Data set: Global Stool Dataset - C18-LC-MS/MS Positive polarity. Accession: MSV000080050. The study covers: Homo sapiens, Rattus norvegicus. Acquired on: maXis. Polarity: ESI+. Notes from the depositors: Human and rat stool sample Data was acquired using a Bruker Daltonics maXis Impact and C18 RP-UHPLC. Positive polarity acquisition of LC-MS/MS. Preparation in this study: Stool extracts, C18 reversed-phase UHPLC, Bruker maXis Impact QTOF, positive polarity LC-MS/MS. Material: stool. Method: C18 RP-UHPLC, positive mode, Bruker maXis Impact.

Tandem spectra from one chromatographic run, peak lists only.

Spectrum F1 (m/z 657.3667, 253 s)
120.080[2]
130.086[2]
136.076[5]
138.093[1]
155.081[3]
159.089[2]
164.071[2]
171.075[2]
174.084[1]
175.086[2]
180.102[6]
181.063[1]
182.082[3]
187.066[2]
187.107[2]
187.143[2]
201.125[2]
207.109[2]
215.139[2]
217.119[2]
229.153[3]
230.162[2]
266.100[1]
279.131[4]
286.176[3]
303.171[5]
304.135[2]
337.173[1]
345.133[2]
347.127[1]
359.151[2]
360.145[1]
414.147[2]
442.280[1]
448.237[1]
657.367[100]

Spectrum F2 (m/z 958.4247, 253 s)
130.051[24]
136.078[43]
147.076[100]
175.111[17]
187.116[17]
207.113[20]
216.098[22]
217.090[24]
234.112[81]
235.111[18]
237.113[22]
262.130[19]
272.125[49]
301.135[19]
303.128[23]
303.165[20]
315.129[23]
321.143[39]
341.163[18]
342.199[19]
359.175[41]
409.194[18]
435.713[18]
451.196[27]
454.223[19]
505.226[32]
523.236[31]
525.230[40]
555.230[18]
568.270[24]
597.273[22]
643.761[23]
692.815[24]
715.277[19]
807.335[17]
913.472[23]

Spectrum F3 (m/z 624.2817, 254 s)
120.080[7]
132.102[5]
145.061[4]
187.107[4]
201.122[5]
217.095[3]
234.123[19]
235.128[4]
247.130[7]
260.087[7]
262.118[5]
282.145[3]
331.126[4]
359.171[5]
393.971[4]
455.986[3]
475.996[4]
477.991[8]
525.230[8]
540.007[19]
558.013[3]
622.030[100]

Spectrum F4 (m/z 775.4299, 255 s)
130.105[2]
136.075[2]
165.076[2]
166.088[2]
180.096[2]
182.083[4]
186.089[2]
187.106[2]
201.122[2]
215.080[2]
215.137[2]
229.117[2]
234.125[3]
235.120[2]
244.093[2]
244.133[3]
244.174[2]
255.110[2]
262.118[2]
291.174[2]
302.108[2]
303.169[3]
315.200[2]
335.144[2]
340.201[2]
341.154[2]
357.185[2]
396.188[2]
417.148[2]
429.183[2]
431.188[2]
431.232[2]
448.208[2]
473.220[2]
525.265[2]
775.428[100]

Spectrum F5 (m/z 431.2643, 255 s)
112.075[5]
120.080[8]
130.066[10]
132.080[13]
134.097[5]
143.045[12]
149.107[6]
158.083[4]
159.092[22]
166.085[9]
169.076[6]
170.060[14]
172.076[5]
180.102[22]
187.085[8]
188.069[6]
193.098[5]
195.112[21]
196.117[5]
197.070[4]
203.153[7]
204.160[4]
207.113[7]
214.097[4]
221.129[16]
248.151[8]
249.152[4]
262.192[10]
270.121[3]
274.120[10]
284.102[5]
301.158[5]
306.181[10]
307.189[100]
308.192[15]
431.265[31]

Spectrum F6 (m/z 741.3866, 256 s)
133.084[1]
136.075[1]
159.091[1]
180.100[1]
203.101[1]
215.138[1]
277.152[1]
288.130[1]
298.141[1]
337.158[1]
741.386[100]

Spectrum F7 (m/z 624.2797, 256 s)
120.080[10]
130.065[5]
132.102[9]
145.062[4]
175.087[4]
201.123[4]
217.097[7]
234.123[30]
235.126[4]
247.128[10]
260.085[6]
262.117[7]
282.142[4]
331.122[5]
359.168[8]
393.969[3]
410.202[5]
428.178[4]
455.985[4]
475.991[4]
477.987[7]
525.229[9]
526.232[4]
540.004[14]
558.016[5]
596.265[5]
622.028[100]

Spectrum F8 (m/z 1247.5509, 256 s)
152.068[5]
188.088[9]
228.085[7]
234.122[6]
245.089[5]
262.118[13]
264.129[5]
282.146[6]
288.107[6]
299.165[5]
359.168[21]
360.174[8]
410.205[8]
427.214[5]
507.211[5]
525.230[13]
526.222[7]
596.264[10]
671.318[6]
683.295[5]
705.300[8]
706.299[5]
840.374[8]
855.336[9]
857.364[21]
889.385[6]
945.409[6]
968.427[5]
983.439[4]
986.444[100]
987.439[43]
988.442[14]
1116.458[7]
1133.519[5]
1230.537[6]
1247.552[73]

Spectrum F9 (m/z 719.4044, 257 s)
99.046[33]
111.045[16]
125.060[33]
129.053[26]
129.104[15]
133.086[61]
147.076[22]
151.098[15]
155.069[42]
157.100[17]
159.079[21]
177.111[53]
180.102[31]
182.079[20]
213.092[18]
213.118[18]
215.101[15]
215.136[15]
229.116[25]
229.155[42]
243.123[24]
244.126[18]
286.136[26]
303.169[25]
304.176[18]
319.162[18]
325.164[16]
357.174[29]
358.172[17]
375.197[17]
389.153[15]
391.199[16]
443.248[17]
525.270[16]
716.278[18]
717.363[100]

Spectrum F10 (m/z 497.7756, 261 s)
98.060[36]
102.054[35]
126.054[44]
132.101[55]
154.087[14]
157.096[17]
167.084[22]
167.116[23]
180.102[32]
185.092[29]
189.087[18]
195.112[42]
197.128[54]
199.180[100]
215.139[25]
217.083[23]
227.174[40]
241.081[18]
243.133[61]
259.092[13]
261.144[13]
264.135[17]
282.145[33]
296.125[41]
314.135[33]
346.121[20]
351.209[15]
361.185[19]
379.197[47]
383.192[29]
384.191[13]
411.187[69]
412.191[14]
443.173[27]
480.242[15]
490.226[19]

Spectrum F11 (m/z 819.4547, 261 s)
120.080[14]
129.101[8]
130.068[8]
180.099[11]
187.108[8]
215.138[7]
229.114[9]
229.155[12]
233.167[11]
245.124[7]
245.180[7]
261.155[7]
279.129[9]
285.123[8]
288.137[7]
298.146[7]
303.163[7]
344.169[10]
349.135[7]
355.197[7]
385.209[7]
410.204[7]
430.175[7]
452.213[7]
462.236[7]
480.177[7]
509.393[7]
514.232[8]
517.188[7]
522.223[7]
527.212[10]
615.302[23]
615.796[10]
672.328[9]
817.278[9]
819.454[100]

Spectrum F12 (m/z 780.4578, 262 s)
99.044[15]
111.043[9]
125.059[8]
129.052[8]
131.070[25]
133.086[100]
134.088[10]
137.058[7]
155.069[57]
161.117[6]
173.079[16]
173.127[6]
175.096[15]
177.112[58]
195.118[7]
199.095[14]
217.106[9]
221.136[15]
243.121[18]
261.131[10]
283.181[9]
287.150[15]
303.169[9]
305.160[8]
327.199[12]
332.098[6]
349.188[7]
375.197[7]
393.217[7]
419.234[7]
437.238[8]
481.262[7]
613.334[6]
763.428[39]
764.428[14]
780.455[23]

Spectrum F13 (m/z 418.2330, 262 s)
147.091[3]
166.085[9]
179.092[3]
180.102[8]
193.096[24]
205.097[4]
207.114[4]
247.144[4]
249.159[14]
250.162[4]
275.140[5]
293.149[26]
294.157[100]
295.160[18]
418.234[21]

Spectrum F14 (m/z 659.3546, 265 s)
120.080[6]
129.102[9]
131.081[5]
147.075[15]
157.060[27]
157.097[5]
159.076[11]
171.111[6]
175.071[25]
185.091[6]
199.107[6]
200.102[6]
226.155[35]
227.158[5]
228.097[49]
229.101[6]
229.154[100]
230.158[11]
246.107[24]
268.128[11]
286.139[7]
288.119[6]
305.144[6]
313.186[8]
315.128[11]
325.223[8]
333.139[16]
376.222[8]
412.252[7]
472.290[8]
493.288[10]
493.790[8]
511.288[8]
559.322[7]
592.342[6]
610.355[8]

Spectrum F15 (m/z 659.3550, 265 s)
120.080[6]
129.102[10]
131.080[4]
147.076[16]
157.060[27]
157.096[5]
159.076[8]
175.071[17]
185.091[5]
199.108[6]
200.102[5]
226.154[32]
227.156[5]
228.097[47]
229.100[5]
229.154[100]
230.157[12]
246.108[19]
268.128[10]
286.137[5]
288.118[4]
305.144[4]
313.186[7]
315.129[9]
325.222[7]
333.138[14]
376.223[9]
403.232[4]
412.253[6]
472.290[8]
493.286[11]
493.789[6]
511.284[6]
559.321[6]
592.344[5]
610.353[8]

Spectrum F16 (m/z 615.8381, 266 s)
120.080[9]
129.101[10]
131.080[22]
157.096[8]
159.076[41]
160.078[3]
171.112[9]
181.096[6]
185.092[9]
199.106[7]
226.154[31]
227.157[5]
228.095[4]
229.154[100]
230.157[14]
246.106[9]
268.127[13]
286.138[5]
307.212[4]
313.185[9]
325.221[8]
355.161[4]
376.222[11]
403.229[6]
412.253[5]
444.296[3]
472.291[9]
493.288[13]
493.789[6]
495.288[3]
511.286[7]
513.299[6]
536.799[4]
559.321[7]
592.345[5]
610.350[5]

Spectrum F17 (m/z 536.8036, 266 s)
110.073[9]
116.070[15]
120.080[34]
124.075[10]
129.100[45]
130.108[11]
136.076[17]
157.097[60]
159.095[20]
161.095[10]
166.087[11]
169.131[10]
171.113[16]
180.101[89]
181.099[17]
185.090[47]
226.154[43]
227.159[12]
229.154[100]
230.111[10]
230.156[16]
250.118[11]
255.149[10]
257.122[10]
268.129[20]
286.139[20]
303.170[21]
307.212[10]
313.185[17]
325.223[17]
341.155[10]
355.159[16]
394.240[9]
452.224[9]
472.287[13]
535.255[10]

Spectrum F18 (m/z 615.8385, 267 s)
120.080[12]
129.102[10]
131.081[31]
157.096[11]
159.075[43]
171.112[10]
180.100[6]
181.097[8]
183.146[4]
185.092[13]
199.106[8]
217.131[5]
226.154[34]
227.156[5]
228.097[7]
229.153[100]
230.156[16]
245.128[4]
246.108[12]
268.126[10]
286.137[6]
307.209[7]
313.185[12]
325.223[6]
337.148[6]
376.222[8]
412.252[11]
444.292[5]
472.288[10]
493.290[9]
493.788[5]
495.291[5]
511.287[6]
513.301[5]
559.320[7]
592.337[4]

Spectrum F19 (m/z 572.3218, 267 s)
120.083[20]
126.053[10]
129.102[26]
136.076[15]
157.096[12]
171.112[22]
173.129[10]
180.102[37]
183.110[18]
183.148[11]
185.090[21]
187.107[12]
197.126[12]
214.153[10]
215.140[16]
226.153[53]
228.134[13]
229.153[100]
230.156[27]
240.129[15]
250.119[12]
255.150[10]
268.129[30]
286.138[10]
303.162[26]
313.185[13]
325.220[12]
339.165[48]
340.167[16]
341.222[10]
412.249[12]
444.297[12]
472.290[10]
493.286[14]
511.286[11]
559.322[14]

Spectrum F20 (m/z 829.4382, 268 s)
102.076[1]
116.069[1]
127.037[1]
129.103[1]
131.071[2]
133.085[2]
136.075[2]
146.121[1]
164.070[1]
169.108[1]
180.105[1]
188.070[1]
204.083[1]
216.094[1]
226.152[1]
227.169[1]
228.140[1]
263.137[1]
279.132[1]
298.177[1]
303.169[3]
304.166[1]
347.172[1]
360.120[1]
371.194[1]
383.201[1]
415.222[1]
426.180[1]
429.204[1]
493.194[1]
630.324[1]
636.271[1]
646.338[1]
809.463[1]
826.497[1]
829.438[100]

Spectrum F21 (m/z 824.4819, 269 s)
99.043[25]
111.044[25]
129.053[11]
131.072[15]
133.085[100]
134.089[19]
155.070[52]
173.078[20]
175.091[11]
177.111[73]
180.103[16]
182.079[14]
199.093[14]
201.122[19]
204.081[14]
206.080[19]
221.139[27]
229.154[11]
235.113[11]
247.114[14]
283.181[15]
287.146[14]
303.122[11]
303.170[38]
305.156[17]
331.174[12]
338.129[13]
380.238[12]
382.140[12]
437.240[12]
447.173[13]
502.199[11]
651.307[11]
807.456[25]
808.453[21]
824.479[38]

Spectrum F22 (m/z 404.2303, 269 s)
96.081[5]
99.041[6]
110.070[7]
120.081[9]
121.084[5]
124.075[20]
129.058[7]
129.100[8]
130.065[7]
133.084[9]
134.093[5]
136.072[6]
138.087[5]
141.099[6]
144.077[8]
166.084[14]
167.087[5]
170.092[5]
177.112[6]
180.101[100]
181.106[13]
189.042[5]
192.101[5]
196.086[5]
206.117[20]
207.051[5]
207.118[7]
215.143[5]
218.103[6]
233.064[9]
264.117[5]
277.095[8]
279.134[27]
280.138[5]
303.169[17]
381.199[7]

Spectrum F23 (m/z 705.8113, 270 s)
120.080[16]
129.101[15]
130.065[15]
136.076[71]
137.076[9]
145.061[10]
159.075[18]
165.054[43]
175.087[21]
180.100[14]
182.080[83]
201.123[18]
216.097[12]
217.096[12]
217.131[10]
226.154[13]
229.117[10]
229.153[22]
234.123[100]
235.126[16]
244.094[11]
260.087[25]
262.118[43]
263.118[11]
282.143[21]
286.139[11]
295.165[35]
297.119[10]
299.166[11]
331.122[12]
359.170[39]
360.171[10]
410.201[25]
525.230[41]
596.265[13]
683.296[11]

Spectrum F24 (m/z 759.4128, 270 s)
129.102[11]
173.127[100]
174.130[10]
175.068[6]
180.100[14]
201.123[49]
226.154[26]
228.097[15]
229.154[88]
230.157[11]
245.131[5]
246.110[11]
268.126[6]
270.145[7]
286.140[9]
288.153[14]
297.120[6]
303.169[23]
304.170[8]
307.212[8]
313.188[7]
333.139[11]
339.165[8]
357.171[9]
376.221[18]
400.211[7]
410.205[8]
428.212[15]
472.292[7]
497.232[6]
511.282[6]
515.241[9]
533.256[8]
697.387[6]
700.433[12]
757.427[7]

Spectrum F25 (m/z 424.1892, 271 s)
124.076[12]
180.101[100]
181.104[11]
208.094[5]
303.169[13]

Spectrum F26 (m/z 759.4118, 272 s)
120.080[30]
138.056[70]
159.090[24]
169.101[20]
173.128[83]
180.102[71]
186.073[22]
187.106[18]
197.129[21]
199.053[20]
201.123[47]
204.086[40]
217.135[20]
226.153[24]
228.101[17]
229.116[18]
229.153[100]
229.189[20]
230.160[24]
257.131[20]
286.145[26]
294.149[19]
303.131[37]
303.170[82]
304.170[24]
315.121[25]
344.174[40]
357.178[21]
382.205[21]
383.186[18]
418.226[22]
516.268[18]
517.245[18]
574.364[19]
700.444[18]
757.413[19]

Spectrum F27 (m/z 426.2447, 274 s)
99.043[9]
110.072[9]
116.071[10]
120.078[13]
124.078[34]
125.060[13]
130.083[9]
133.086[22]
135.099[10]
136.074[17]
144.079[9]
155.070[11]
159.119[10]
164.068[12]
166.087[23]
177.111[14]
180.101[100]
181.103[23]
183.111[11]
185.105[9]
188.069[13]
189.042[9]
208.097[9]
211.139[9]
220.094[8]
224.124[9]
240.111[10]
243.150[11]
257.125[16]
277.092[9]
287.155[12]
303.167[20]
304.123[11]
305.133[8]
345.194[9]
391.192[9]

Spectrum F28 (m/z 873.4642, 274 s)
127.039[2]
137.061[3]
151.038[3]
155.067[2]
159.089[2]
180.102[3]
199.099[3]
225.123[2]
226.114[2]
229.154[9]
287.150[2]
303.170[6]
317.145[2]
318.099[2]
326.160[2]
330.117[2]
334.177[2]
373.165[2]
390.167[2]
411.705[2]
432.192[2]
457.255[2]
470.260[2]
479.243[2]
495.177[2]
497.266[2]
527.272[2]
542.267[2]
551.228[2]
583.208[2]
588.235[2]
590.315[2]
799.440[2]
801.307[2]
870.502[2]
873.465[100]

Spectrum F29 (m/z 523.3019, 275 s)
110.069[13]
111.044[21]
112.049[15]
120.081[35]
124.075[25]
128.069[16]
130.066[17]
133.085[65]
136.077[13]
155.071[20]
159.090[17]
166.092[24]
177.113[23]
180.100[100]
181.047[13]
181.107[17]
185.060[17]
187.088[13]
192.106[12]
199.179[28]
207.113[13]
215.140[13]
216.111[15]
220.118[51]
220.155[14]
227.175[24]
243.125[22]
258.113[21]
266.145[12]
285.086[13]
295.166[21]
303.171[29]
329.182[14]
349.137[15]
381.110[13]
521.330[13]

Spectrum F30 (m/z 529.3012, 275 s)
120.081[10]
124.076[10]
127.086[34]
128.070[7]
129.101[9]
136.076[7]
148.112[8]
155.080[37]
156.080[7]
159.092[8]
166.088[6]
180.101[72]
181.104[6]
217.133[9]
229.118[7]
229.155[100]
230.157[18]
239.145[14]
243.121[6]
244.104[6]
274.153[7]
284.140[9]
285.161[7]
301.155[7]
302.151[10]
303.169[18]
310.143[7]
371.215[6]
385.256[7]
404.216[10]
412.319[54]
413.322[12]
430.328[17]
510.285[45]
511.291[17]
512.289[6]

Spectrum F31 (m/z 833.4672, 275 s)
127.040[3]
129.102[3]
133.086[3]
136.075[3]
176.104[3]
212.103[3]
219.149[4]
221.135[3]
229.155[19]
230.155[4]
240.135[3]
247.142[9]
248.153[3]
263.152[3]
287.100[3]
303.164[8]
318.128[3]
340.159[3]
347.135[4]
352.153[3]
359.125[4]
360.228[11]
360.284[3]
375.197[3]
386.246[3]
434.234[3]
438.278[3]
482.233[6]
507.292[3]
563.229[3]
579.787[5]
580.277[3]
829.440[3]
830.444[8]
831.434[3]
833.470[100]

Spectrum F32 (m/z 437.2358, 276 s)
106.065[9]
120.079[11]
124.075[16]
136.075[11]
137.058[8]
138.090[9]
152.076[8]
166.084[11]
174.059[8]
175.087[8]
180.101[100]
181.104[20]
182.073[9]
207.109[8]
219.144[8]
229.076[8]
245.108[10]
248.083[8]
255.149[8]
257.091[10]
257.132[9]
260.100[8]
261.127[16]
275.100[10]
283.069[14]
285.087[13]
294.101[9]
294.131[8]
299.105[8]
301.081[10]
303.096[14]
303.166[23]
316.135[8]
361.164[8]
420.239[8]
437.242[8]

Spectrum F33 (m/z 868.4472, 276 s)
120.081[13]
129.103[4]
133.085[6]
187.109[5]
219.148[36]
220.151[9]
229.152[11]
233.163[10]
234.169[4]
245.127[5]
247.144[100]
248.148[15]
261.159[9]
303.169[7]
315.206[6]
317.142[6]
332.110[4]
360.227[48]
361.231[15]
362.235[4]
397.171[5]
408.230[4]
463.246[10]
479.300[14]
498.243[4]
507.294[20]
508.299[7]
566.775[6]
606.800[7]
615.303[47]
615.807[29]
616.305[12]
688.838[10]
689.340[5]
767.352[4]
868.444[4]

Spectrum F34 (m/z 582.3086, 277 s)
110.070[30]
120.080[93]
126.054[87]
129.103[47]
130.052[24]
138.055[29]
144.067[22]
159.092[23]
160.094[23]
166.085[23]
180.101[100]
187.140[24]
195.113[25]
204.086[24]
215.135[27]
219.148[39]
220.152[21]
226.155[21]
229.152[21]
231.114[45]
235.123[29]
242.188[25]
246.112[23]
247.142[45]
249.123[88]
258.104[22]
283.179[25]
298.141[22]
300.117[31]
303.170[29]
306.141[26]
341.183[28]
397.165[32]
437.288[22]
438.185[22]
573.324[53]

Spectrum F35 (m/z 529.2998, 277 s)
120.081[11]
124.075[12]
129.104[6]
130.085[9]
133.085[6]
136.074[7]
155.079[6]
159.090[9]
164.073[7]
180.102[100]
181.106[16]
201.122[7]
203.081[8]
206.116[7]
211.074[6]
228.101[7]
229.082[19]
229.117[6]
229.153[34]
237.124[9]
269.132[6]
275.105[6]
301.153[7]
302.147[8]
303.170[42]
304.172[9]
359.196[8]
385.259[8]
404.217[20]
405.195[9]
405.220[7]
412.321[27]
413.318[11]
430.331[9]
510.286[18]
511.298[9]

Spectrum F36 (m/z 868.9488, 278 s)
120.080[21]
129.101[8]
180.098[4]
219.149[34]
220.152[8]
233.164[13]
245.127[5]
247.143[100]
248.145[14]
261.160[9]
303.169[6]
315.202[4]
340.185[5]
344.191[5]
357.210[6]
358.216[4]
360.227[68]
361.229[14]
364.143[4]
373.137[4]
397.169[4]
408.231[5]
439.254[6]
463.254[8]
479.301[8]
480.306[5]
507.293[15]
577.341[4]
615.302[47]
615.803[30]
616.303[12]
654.264[4]
680.397[6]
688.842[4]
689.334[5]
868.947[9]

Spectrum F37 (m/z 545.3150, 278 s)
104.054[23]
113.059[21]
120.079[48]
121.086[25]
129.103[26]
131.070[23]
133.084[100]
136.076[26]
137.059[35]
155.070[24]
157.133[32]
166.085[29]
170.059[23]
173.128[21]
177.109[31]
180.103[96]
183.151[27]
197.131[26]
199.102[21]
204.102[21]
210.086[24]
229.152[28]
241.120[26]
243.123[25]
273.121[23]
279.102[21]
287.150[22]
303.172[34]
309.188[24]
346.138[24]
360.705[26]
411.189[24]
419.195[23]
422.150[26]
542.282[29]
542.771[33]

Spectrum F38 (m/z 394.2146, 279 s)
120.081[15]
124.076[9]
138.091[3]
166.085[3]
180.101[100]
181.104[12]
233.164[6]
303.168[9]

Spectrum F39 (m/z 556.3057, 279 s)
120.079[33]
132.079[14]
133.085[45]
147.045[14]
159.090[29]
164.072[14]
166.085[37]
180.101[100]
181.103[26]
187.108[17]
195.120[14]
201.123[16]
206.114[18]
208.094[14]
213.155[20]
215.142[18]
217.077[14]
217.108[20]
239.148[23]
243.123[16]
254.104[15]
255.143[16]
261.133[34]
263.139[19]
294.136[16]
303.168[35]
304.173[19]
305.154[29]
349.184[39]
393.209[28]
401.165[14]
416.148[16]
432.213[18]
434.192[15]
434.225[21]
437.233[37]

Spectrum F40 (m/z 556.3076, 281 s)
111.044[15]
129.101[15]
133.085[24]
136.075[25]
159.092[34]
166.087[15]
180.101[100]
181.106[21]
183.149[22]
187.107[35]
217.105[24]
225.088[19]
229.151[15]
262.101[15]
269.145[18]
274.106[15]
287.145[18]
295.120[17]
301.155[29]
303.172[41]
304.172[15]
305.163[20]
308.142[17]
336.171[15]
349.187[17]
350.179[15]
393.216[21]
413.184[16]
414.205[31]
416.177[17]
417.155[18]
430.200[25]
433.210[16]
434.224[22]
437.235[48]
481.261[23]
